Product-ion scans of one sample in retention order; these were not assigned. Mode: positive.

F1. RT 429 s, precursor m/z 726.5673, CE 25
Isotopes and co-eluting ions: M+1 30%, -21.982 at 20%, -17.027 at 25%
88.1116 3
94.0307 2
95.0856 4
102.1284 3
119.0857 7
184.0730 100
227.2736 7
303.8962 2
337.2730 7
385.3241 3
543.4418 3

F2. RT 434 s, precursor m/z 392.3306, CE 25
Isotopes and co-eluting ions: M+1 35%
98.0792 1
149.0230 3
150.0264 2
172.1118 2
174.1273 1
392.3303 100

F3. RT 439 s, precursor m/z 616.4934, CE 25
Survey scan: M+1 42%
95.0857 34
109.1012 49
119.0853 22
137.0956 35
201.1267 65
203.1428 21
219.1367 24
297.1839 70
301.2165 27
315.1942 70
325.2732 22
571.4248 29
598.4926 36
616.5017 100

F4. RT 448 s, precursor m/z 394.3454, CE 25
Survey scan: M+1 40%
394.2506 1
394.3455 100
394.4413 1
394.4675 1

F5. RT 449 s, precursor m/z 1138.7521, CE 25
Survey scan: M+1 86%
219.1737 27
415.1736 9
471.2365 5
527.2986 5
563.2259 100
619.2889 58
675.3513 62
711.2783 8
729.2893 37
731.4136 70
785.3512 13
787.4763 26
841.4124 5
843.5382 22

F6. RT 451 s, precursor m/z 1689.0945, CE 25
86.0968 4
124.9997 2
184.0729 100
185.0764 6
830.5684 11
831.5718 11

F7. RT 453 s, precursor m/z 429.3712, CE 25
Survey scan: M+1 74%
85.1013 7
95.0859 5
149.0958 6
163.1112 21
165.0907 100
175.1113 7
177.0898 12
179.1062 6
191.1064 9
205.1219 12
219.1378 11
233.1519 5
301.2291 8
429.3715 100

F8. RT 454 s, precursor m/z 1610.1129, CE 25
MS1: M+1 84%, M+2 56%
86.0968 4
184.0729 100
780.5523 10
830.5677 10
1610.1157 2

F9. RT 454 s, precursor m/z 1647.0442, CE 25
81.0704 2
91.0545 2
93.0702 2
95.0858 2
184.0730 4
237.2208 2
311.2580 3
621.4867 100
671.5035 5

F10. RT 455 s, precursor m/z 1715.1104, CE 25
86.0968 4
124.9998 2
184.0730 100
830.5690 19

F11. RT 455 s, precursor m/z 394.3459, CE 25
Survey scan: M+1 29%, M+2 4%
98.5826 2
226.6581 1
394.3456 100

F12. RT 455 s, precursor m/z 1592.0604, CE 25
86.0968 4
124.9995 2
184.0730 100
780.5533 5
830.5683 16

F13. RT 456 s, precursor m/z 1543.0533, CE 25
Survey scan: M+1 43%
86.0969 3
184.0730 100
185.0765 6
780.5521 11
781.5554 11

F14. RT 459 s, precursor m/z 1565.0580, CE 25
86.0968 3
184.0730 100
185.0762 4
730.5354 9
731.5419 8
804.5515 7

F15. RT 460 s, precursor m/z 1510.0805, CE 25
86.0969 4
184.0731 100
730.5372 12
780.5527 12
1510.0840 5

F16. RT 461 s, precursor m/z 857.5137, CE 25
86.0968 5
124.9998 2
184.0730 100
185.0764 12
283.0182 25
575.5028 5
597.4852 2

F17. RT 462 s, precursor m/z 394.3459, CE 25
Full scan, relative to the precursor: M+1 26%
323.2585 1
394.3464 100

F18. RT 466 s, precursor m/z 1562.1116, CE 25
86.0968 4
184.0728 100
756.5521 11
806.5677 10
1562.1140 3

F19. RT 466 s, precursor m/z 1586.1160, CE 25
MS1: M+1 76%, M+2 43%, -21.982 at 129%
86.0968 5
184.0729 100
198.0886 2
756.5535 3
780.5511 7
806.5674 7
830.5654 4
1586.1119 3

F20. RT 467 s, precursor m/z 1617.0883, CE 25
86.0969 7
146.9815 5
184.0730 100
185.0763 6
645.4863 6
646.4878 8
647.4922 3
756.5545 7
757.5533 7
769.4713 3
770.4806 4
828.5487 4
829.5524 8
830.5631 10

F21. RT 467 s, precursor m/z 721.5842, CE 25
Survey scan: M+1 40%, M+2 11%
86.0968 3
184.0730 100

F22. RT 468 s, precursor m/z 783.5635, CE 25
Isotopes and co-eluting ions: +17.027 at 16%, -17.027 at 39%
86.0968 5
124.9996 2
184.0730 100
185.0763 29
186.0773 18
187.0807 2
783.5635 6

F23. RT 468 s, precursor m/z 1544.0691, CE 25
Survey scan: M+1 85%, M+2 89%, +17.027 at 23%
86.0968 3
184.0729 100
756.5522 23

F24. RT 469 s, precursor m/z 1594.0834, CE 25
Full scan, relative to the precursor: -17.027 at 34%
86.0968 4
184.0729 100
185.0762 6
806.5681 11
807.5712 11

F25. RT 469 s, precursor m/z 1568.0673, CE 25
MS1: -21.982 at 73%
86.0968 3
184.0729 100
185.0763 6
780.5521 11
781.5554 10

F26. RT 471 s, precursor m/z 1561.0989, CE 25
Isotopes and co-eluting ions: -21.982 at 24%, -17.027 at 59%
86.0968 4
184.0729 100
185.0762 6
780.5523 11
781.5556 11
1561.1039 4

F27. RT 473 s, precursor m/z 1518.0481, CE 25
86.0968 3
184.0730 100
756.5525 5
780.5521 20

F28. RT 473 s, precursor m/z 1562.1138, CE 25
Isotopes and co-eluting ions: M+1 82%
86.0968 4
184.0729 100
185.0762 2
756.5525 9
781.5559 2
806.5677 9
1562.1118 4

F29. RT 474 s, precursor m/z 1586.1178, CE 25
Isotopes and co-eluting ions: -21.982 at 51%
86.0968 5
184.0729 100
198.0886 2
780.5523 11
806.5681 11
1586.1122 3

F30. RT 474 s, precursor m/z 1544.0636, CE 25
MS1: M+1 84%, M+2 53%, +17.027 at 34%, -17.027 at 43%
86.0969 3
184.0730 100
185.0765 3
756.5520 6
781.5587 2
806.5711 12

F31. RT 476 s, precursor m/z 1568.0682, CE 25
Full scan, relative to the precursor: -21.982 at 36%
86.0968 4
184.0731 100
185.0766 6
780.5526 2
781.5541 2
806.5732 9
807.5753 9

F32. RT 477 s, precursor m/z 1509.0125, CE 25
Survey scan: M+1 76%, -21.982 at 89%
81.0704 2
91.0546 3
95.0859 2
131.0854 2
184.0730 4
313.2732 3
621.4873 100
762.5012 2

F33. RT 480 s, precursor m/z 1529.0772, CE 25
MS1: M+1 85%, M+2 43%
86.0968 3
184.0730 100
756.5518 2
782.5682 19

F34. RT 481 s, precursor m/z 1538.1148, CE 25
86.0968 4
184.0729 100
185.0761 6
756.5526 7
757.5558 6
782.5682 6
783.5717 7

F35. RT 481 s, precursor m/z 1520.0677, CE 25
86.0969 3
184.0730 100
185.0763 7
782.5677 11
783.5727 11

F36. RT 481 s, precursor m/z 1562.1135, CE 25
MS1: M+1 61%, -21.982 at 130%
86.0968 5
184.0729 100
198.0886 2
756.5524 2
780.5518 9
782.5681 9
806.5651 2
1562.1217 5

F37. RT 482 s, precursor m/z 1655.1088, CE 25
86.0969 3
184.0730 100
185.0763 6
782.5681 12
783.5718 11

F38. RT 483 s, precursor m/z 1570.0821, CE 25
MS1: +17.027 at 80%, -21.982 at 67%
86.0968 5
184.0730 100
782.5681 21

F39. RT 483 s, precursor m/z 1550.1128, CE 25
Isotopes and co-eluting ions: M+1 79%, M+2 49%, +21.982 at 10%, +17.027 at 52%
86.0968 4
184.0730 100
768.5526 11
782.5681 12
1550.1143 4

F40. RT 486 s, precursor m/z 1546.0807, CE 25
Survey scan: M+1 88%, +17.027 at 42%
86.0968 3
184.0730 100
782.5684 23

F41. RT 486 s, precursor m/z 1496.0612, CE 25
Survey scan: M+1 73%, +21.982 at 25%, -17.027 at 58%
86.0968 3
184.0729 100
782.5683 26

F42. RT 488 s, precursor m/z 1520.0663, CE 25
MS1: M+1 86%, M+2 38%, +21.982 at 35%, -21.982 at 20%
86.0968 3
184.0730 100
756.5525 11
782.5701 12
806.5703 3

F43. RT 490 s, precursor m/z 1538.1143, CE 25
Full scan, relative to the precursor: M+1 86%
86.0968 4
184.0730 100
756.5527 11
782.5689 11
1538.1154 4

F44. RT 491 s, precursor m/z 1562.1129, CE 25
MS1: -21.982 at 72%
86.0969 5
184.0730 100
198.0887 2
756.5524 11
806.5676 11
1562.1162 4

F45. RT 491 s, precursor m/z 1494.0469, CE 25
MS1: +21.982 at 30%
86.0968 3
184.0730 100
756.5525 25

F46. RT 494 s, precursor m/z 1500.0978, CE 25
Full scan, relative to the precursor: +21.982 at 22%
86.0969 4
184.0730 100
744.5535 13
756.5527 13
1500.1006 5

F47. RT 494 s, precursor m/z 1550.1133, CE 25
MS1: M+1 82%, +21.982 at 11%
86.0968 4
184.0730 100
744.5531 10
806.5684 11
1550.1150 3

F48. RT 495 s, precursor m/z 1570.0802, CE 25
86.0969 3
184.0731 100
806.5687 23

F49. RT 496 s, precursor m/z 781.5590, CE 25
86.0969 4
124.9998 2
184.0731 100
185.0766 14
781.5551 5

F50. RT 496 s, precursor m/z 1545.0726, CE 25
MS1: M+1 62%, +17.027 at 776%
86.0968 3
184.0730 100
185.0766 7
806.5682 14
807.5718 14

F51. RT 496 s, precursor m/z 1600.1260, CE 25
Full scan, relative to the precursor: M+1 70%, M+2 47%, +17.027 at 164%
86.0968 4
184.0731 100
794.5686 10
806.5682 12
1600.1277 3

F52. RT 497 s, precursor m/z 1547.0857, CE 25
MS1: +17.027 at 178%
86.0969 3
184.0730 100
185.0765 7
806.5685 13
807.5718 15

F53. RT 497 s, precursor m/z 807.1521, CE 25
86.0968 7
124.9998 4
184.0730 100
185.0766 3

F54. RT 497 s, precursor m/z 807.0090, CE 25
86.0969 6
124.9998 3
184.0730 100

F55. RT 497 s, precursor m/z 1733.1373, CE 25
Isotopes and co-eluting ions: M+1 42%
86.0968 4
124.9997 2
184.0729 100
185.0763 5
806.5681 16
807.5712 15

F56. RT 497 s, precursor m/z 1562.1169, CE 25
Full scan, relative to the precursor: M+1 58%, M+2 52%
86.0969 4
184.0731 100
185.0765 6
756.5529 6
757.5563 5
806.5688 6
807.5718 6

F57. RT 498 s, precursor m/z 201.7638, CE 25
114.7362 95
123.1200 96
143.8588 100

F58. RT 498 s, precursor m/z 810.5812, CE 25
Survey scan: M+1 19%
86.0969 6
87.1000 2
124.9998 3
184.0731 100
185.0765 39
186.0775 39
187.0808 8
810.5809 8

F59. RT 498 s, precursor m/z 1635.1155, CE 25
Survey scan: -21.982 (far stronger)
86.0969 29
146.9815 31
184.0731 7
198.0884 7
513.2368 4
623.5027 9
624.5073 8
645.4847 100
646.4883 77
769.4774 63
770.4799 51
828.5502 86
829.5535 86
1635.1124 8

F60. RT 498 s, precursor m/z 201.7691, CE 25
98.2735 77
104.9464 75
126.2226 100
135.6373 84
157.4659 72

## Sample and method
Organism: Mus musculus
MS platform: Thermo Q Exactive Plus Orbitrap
Time: 3 h NAC
Material: liver
Treatment: 24 h fasting then N-acetylcysteine
Genotype: wild type
Method: positive mode, reversed phase C18
This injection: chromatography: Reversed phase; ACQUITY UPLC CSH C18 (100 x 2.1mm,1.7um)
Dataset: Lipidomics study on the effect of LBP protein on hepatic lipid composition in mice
